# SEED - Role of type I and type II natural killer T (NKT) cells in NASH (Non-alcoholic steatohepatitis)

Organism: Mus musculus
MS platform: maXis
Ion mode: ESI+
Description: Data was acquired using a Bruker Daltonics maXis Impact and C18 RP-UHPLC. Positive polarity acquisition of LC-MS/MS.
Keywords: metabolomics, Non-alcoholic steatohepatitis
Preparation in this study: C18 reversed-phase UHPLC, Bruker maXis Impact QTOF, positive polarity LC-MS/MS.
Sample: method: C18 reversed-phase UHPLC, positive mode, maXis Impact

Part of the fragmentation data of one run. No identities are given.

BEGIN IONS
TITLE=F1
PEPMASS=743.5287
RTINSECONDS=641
117.0915 100
186.1241 54
380.2493 43
389.2523 42
409.2639 68
438.2896 43
447.2901 43
467.3088 54
496.3323 43
505.3339 42
563.3754 44
621.4163 44
679.4573 38
737.4968 52
END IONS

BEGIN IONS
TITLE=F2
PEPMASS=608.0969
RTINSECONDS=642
117.0927 55
175.1303 34
216.9244 35
226.9495 32
371.2314 33
380.2493 36
389.2502 50
409.2708 47
438.2822 91
447.2921 100
505.3317 43
506.3295 43
563.3745 52
605.3869 31
END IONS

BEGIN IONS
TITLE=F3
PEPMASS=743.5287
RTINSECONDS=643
87.0440 61
117.0890 69
175.1339 95
389.2491 54
409.2675 72
438.7869 55
447.2910 85
467.3127 100
496.3249 73
496.8368 74
525.3560 65
563.3762 78
679.4535 54
737.5027 71
END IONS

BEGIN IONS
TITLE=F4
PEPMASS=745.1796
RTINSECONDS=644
87.0443 7
380.2480 6
389.2477 6
409.2665 9
438.2893 8
447.2905 7
467.3088 8
496.8326 7
505.3298 7
525.3481 6
679.4610 7
737.5015 6
738.5007 5
745.1789 100
END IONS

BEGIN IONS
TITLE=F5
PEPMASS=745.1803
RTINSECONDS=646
117.0915 6
380.2478 9
389.2535 6
409.2658 8
438.2860 10
447.2927 9
496.3321 5
496.8307 7
505.3389 6
525.3550 8
621.4160 6
679.4582 6
737.5004 5
745.1794 100
END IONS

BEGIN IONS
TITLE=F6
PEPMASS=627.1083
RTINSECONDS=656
117.0924 34
158.9633 65
216.9220 84
226.9498 100
380.2449 56
389.2518 52
409.2701 49
438.2904 61
447.2930 67
496.3340 37
505.3372 48
563.3811 46
621.4185 61
624.0336 75
END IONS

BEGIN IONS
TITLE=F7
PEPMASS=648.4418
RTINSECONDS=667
90.9774 6
115.0759 4
158.9632 5
175.1357 5
216.9231 6
226.9512 9
371.2400 4
505.3369 5
554.3705 4
563.3713 4
628.7610 5
646.4302 7
646.9217 4
648.4444 100
END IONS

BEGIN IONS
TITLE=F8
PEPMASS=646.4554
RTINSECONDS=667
90.9769 77
158.9636 100
218.9187 56
226.9509 39
380.2493 44
389.2534 45
409.2678 62
438.7921 41
447.2959 81
505.3327 94
563.3761 54
621.4114 68
643.4288 45
END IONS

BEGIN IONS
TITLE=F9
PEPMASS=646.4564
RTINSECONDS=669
117.0911 56
157.1038 47
175.1336 70
215.1478 46
226.9530 60
313.1994 47
389.2525 64
409.2674 85
409.7704 45
447.2937 58
496.3289 43
505.3318 64
563.3808 46
621.4175 100
END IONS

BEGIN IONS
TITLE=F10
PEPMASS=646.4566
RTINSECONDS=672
117.0913 71
380.2453 58
389.2487 100
409.2659 73
438.2857 85
438.7919 47
447.2911 73
448.2998 49
467.3124 51
505.3340 99
525.3513 58
525.8560 48
563.3726 87
621.4158 99
END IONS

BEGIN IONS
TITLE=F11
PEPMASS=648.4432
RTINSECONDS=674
117.0903 3
313.2013 2
380.2475 3
389.2494 4
409.2665 4
438.2894 4
438.7899 2
447.2928 5
467.3111 3
505.3347 4
525.3500 3
563.3757 3
621.4183 5
648.4435 100
END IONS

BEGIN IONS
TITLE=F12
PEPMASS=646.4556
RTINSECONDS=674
117.0890 56
175.1327 48
226.9522 44
351.2249 46
380.2459 51
389.2526 100
409.2681 74
438.7903 46
447.2894 86
467.3082 61
496.3278 42
505.3335 75
563.3762 63
621.4144 46
END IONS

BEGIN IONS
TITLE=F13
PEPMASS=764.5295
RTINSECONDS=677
158.9640 7
175.1311 7
216.9210 7
226.9530 9
380.2449 10
409.2675 8
438.2908 10
467.3113 8
496.3293 11
525.3563 7
679.4498 6
745.1791 7
762.5103 7
764.5250 100
END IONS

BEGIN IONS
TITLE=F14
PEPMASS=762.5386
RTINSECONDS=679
115.0766 21
117.0899 24
158.9623 31
175.1336 22
226.9507 100
389.2474 24
438.2859 30
467.3076 38
496.3348 32
496.8314 21
554.3777 23
563.3765 29
737.4962 20
760.5128 20
END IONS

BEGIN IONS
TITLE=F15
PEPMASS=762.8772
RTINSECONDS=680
90.9763 36
99.0818 36
117.0907 32
158.9652 46
216.9215 65
226.9525 100
233.1735 37
409.2668 36
438.2822 49
447.2953 39
467.3134 41
496.3281 49
505.3313 41
525.8531 35
END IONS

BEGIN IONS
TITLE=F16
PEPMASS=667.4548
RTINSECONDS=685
117.0915 5
158.9654 10
203.1278 4
226.9507 28
380.2488 7
409.2659 3
438.2834 3
447.2976 4
467.3036 4
563.3743 4
648.1088 5
648.4451 7
648.7780 6
667.4559 100
END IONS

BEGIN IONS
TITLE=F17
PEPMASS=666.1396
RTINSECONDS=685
117.0886 16
158.9633 51
175.1312 13
186.1259 19
226.9522 100
233.1732 14
311.2999 14
380.2501 16
438.2886 21
447.2944 20
467.3087 25
505.3349 20
563.3741 16
663.4283 19
END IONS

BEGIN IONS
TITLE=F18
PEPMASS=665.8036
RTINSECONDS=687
87.0445 22
90.9776 33
117.0914 23
158.9650 59
186.1193 24
226.9520 100
380.2425 28
389.2499 23
409.2697 34
438.2906 19
447.2895 30
496.3369 21
505.3345 24
621.4248 25
END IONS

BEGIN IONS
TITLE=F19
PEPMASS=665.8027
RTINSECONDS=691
158.9657 44
175.1305 43
226.9523 100
380.2459 35
389.2529 50
409.2647 59
438.2835 44
447.2920 66
467.3085 54
467.8107 39
496.3328 45
505.3331 62
563.3741 44
621.4169 50
END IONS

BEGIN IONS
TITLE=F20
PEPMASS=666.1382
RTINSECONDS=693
117.0917 74
158.9641 52
226.9520 97
389.2512 60
409.2680 65
438.2900 82
438.7860 38
447.2929 100
467.3102 98
496.3346 44
505.3357 72
525.3503 38
563.3748 79
621.4176 89
END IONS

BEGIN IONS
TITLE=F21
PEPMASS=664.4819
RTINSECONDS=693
117.0913 55
158.9643 50
226.9512 100
380.2470 59
389.2507 72
409.2690 75
438.2852 63
447.2922 92
467.3115 54
496.3304 53
505.3292 56
525.3516 35
563.3734 49
621.4168 68
END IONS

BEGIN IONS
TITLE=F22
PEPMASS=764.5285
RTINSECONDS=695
117.0929 4
226.9506 9
380.2474 5
389.2486 6
409.2677 8
438.2900 6
447.2960 5
467.3117 8
467.8104 4
496.3340 5
496.8344 5
679.4584 5
737.5013 5
764.5285 100
END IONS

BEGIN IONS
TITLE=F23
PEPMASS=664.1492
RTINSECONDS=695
117.0903 43
226.9504 73
351.2259 43
380.2455 40
389.2491 66
409.2700 51
438.2878 65
447.2932 100
467.3108 61
467.8114 45
496.3305 58
505.3347 73
563.3708 46
621.4247 62
END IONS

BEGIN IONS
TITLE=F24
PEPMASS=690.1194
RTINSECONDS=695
158.9639 13
216.9229 15
226.9491 27
667.4586 83
667.7906 100
668.1255 77
668.4611 42
668.5724 5
668.7945 12
686.4385 12
686.7999 18
687.1423 16
687.4620 14
688.1480 6
END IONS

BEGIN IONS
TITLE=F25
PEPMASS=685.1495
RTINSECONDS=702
87.0434 100
117.0907 52
158.9647 48
216.9198 33
226.9518 92
371.2410 34
409.2619 41
438.2842 34
447.2839 47
467.2964 48
467.8127 36
505.3202 38
667.4589 65
667.7814 80
END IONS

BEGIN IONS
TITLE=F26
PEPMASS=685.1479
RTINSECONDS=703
87.0455 64
115.0758 57
117.0900 93
158.9641 50
226.9539 82
380.2492 55
389.2512 62
409.2668 71
438.2903 77
447.2903 56
496.3228 70
667.4591 89
667.7911 100
679.4666 75
END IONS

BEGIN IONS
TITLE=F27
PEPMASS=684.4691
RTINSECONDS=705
87.0463 60
175.1333 79
216.9236 47
226.9512 55
371.2417 63
380.2470 100
409.2644 73
438.2822 95
447.2963 82
496.3269 66
563.3839 65
621.4182 58
679.4559 68
680.4631 59
END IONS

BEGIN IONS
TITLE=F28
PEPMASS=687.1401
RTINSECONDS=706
117.0926 4
380.2462 3
389.2523 4
409.2679 5
438.2839 3
447.2885 3
467.3091 5
505.3391 4
563.3761 3
621.4163 3
667.7950 3
679.4569 5
685.4413 3
687.1384 100
END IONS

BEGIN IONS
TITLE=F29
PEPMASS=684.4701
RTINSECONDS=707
87.0435 65
117.0912 52
158.9660 41
175.1323 47
380.2442 61
389.2505 89
409.2688 100
409.7692 45
447.2929 99
467.3081 55
496.3311 67
505.3363 58
621.4196 52
679.4590 44
END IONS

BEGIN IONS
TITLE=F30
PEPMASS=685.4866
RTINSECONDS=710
117.0902 61
226.9515 39
233.1761 41
331.2081 50
389.2486 100
409.2668 60
438.2842 71
447.2905 68
467.3130 71
496.3301 54
505.3349 76
563.3737 79
621.4136 52
679.4570 80
END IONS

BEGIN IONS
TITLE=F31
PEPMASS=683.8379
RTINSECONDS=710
157.1033 37
351.2267 44
380.2499 42
380.7444 33
389.2536 45
409.2652 67
438.2860 86
447.2923 100
467.3112 65
496.3288 48
505.3355 54
563.3779 53
621.4225 44
679.4553 47
END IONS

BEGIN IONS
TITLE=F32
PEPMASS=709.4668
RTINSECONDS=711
200.9511 6
226.9527 14
230.9821 7
265.9638 6
298.9741 9
686.4547 9
686.8032 87
687.1383 100
687.4730 98
687.8090 32
688.1408 19
706.4847 8
706.8030 9
707.4604 8
END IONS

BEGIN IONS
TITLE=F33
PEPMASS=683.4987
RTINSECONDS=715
117.0898 64
186.1228 45
380.2491 57
389.2508 67
409.2697 72
438.2890 86
438.7868 47
447.2911 90
467.3092 86
496.3344 46
505.3358 57
563.3792 82
621.4180 100
679.4594 71
END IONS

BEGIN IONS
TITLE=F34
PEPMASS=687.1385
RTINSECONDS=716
351.2238 3
380.2460 3
389.2519 4
409.2661 4
438.2887 5
438.7845 3
447.2939 5
467.3101 3
467.8113 3
496.3313 3
505.3346 3
621.4180 4
679.4595 4
687.1384 100
END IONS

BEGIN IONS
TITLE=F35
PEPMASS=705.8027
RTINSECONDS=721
87.0451 11
90.9762 7
158.9640 24
226.9508 100
227.9541 9
294.9369 6
362.9259 15
430.9138 6
686.8054 41
687.1346 22
687.4700 21
687.8019 11
690.4600 6
705.8031 89
END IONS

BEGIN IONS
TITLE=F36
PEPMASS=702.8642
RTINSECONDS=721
87.0449 6
90.9768 10
158.9635 27
203.1317 5
226.9504 100
227.9566 8
233.1714 6
261.1747 5
294.9394 7
362.9260 7
690.1263 5
690.4735 5
699.4651 9
699.9784 6
END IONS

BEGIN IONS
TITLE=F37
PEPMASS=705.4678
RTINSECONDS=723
87.0455 10
158.9642 27
203.1281 8
226.9513 99
362.9268 13
430.9118 6
467.3069 7
621.4189 7
679.4489 7
686.7953 22
687.1397 17
687.4736 19
690.4696 6
705.4646 100
END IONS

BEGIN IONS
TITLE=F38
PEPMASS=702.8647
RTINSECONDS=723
81.0321 5
87.0438 11
117.0934 12
158.9641 26
226.9507 100
447.2910 5
505.3367 5
563.3717 6
690.4763 7
699.4503 7
699.9513 6
END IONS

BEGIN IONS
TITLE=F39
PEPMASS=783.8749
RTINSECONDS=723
157.1204 6
186.1226 6
216.9240 7
226.9517 19
438.2875 9
447.2903 9
467.3090 15
467.8193 6
496.3308 7
525.3518 6
554.3706 9
583.3945 6
621.4129 6
783.8764 100
END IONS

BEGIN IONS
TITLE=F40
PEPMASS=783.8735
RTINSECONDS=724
99.0803 5
117.0882 6
226.9532 17
438.2922 5
438.7885 5
447.2918 5
467.3131 13
496.3309 12
496.8330 5
525.3504 5
583.3879 5
679.4625 6
737.4998 5
783.8735 100
END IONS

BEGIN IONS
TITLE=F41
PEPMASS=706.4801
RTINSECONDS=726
87.0452 7
90.9776 11
158.9626 9
226.9511 24
380.2484 6
409.2693 6
447.2876 6
505.3393 8
621.4105 5
679.4532 6
686.8002 13
687.1425 12
687.8156 5
706.4843 100
END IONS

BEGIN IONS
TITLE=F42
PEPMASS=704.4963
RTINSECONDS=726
87.0439 10
90.9792 9
158.9654 40
175.1342 10
226.9511 100
233.1786 11
294.9377 11
351.2281 8
409.2617 14
438.2909 20
447.2917 12
525.3466 12
621.4151 16
679.4596 14
END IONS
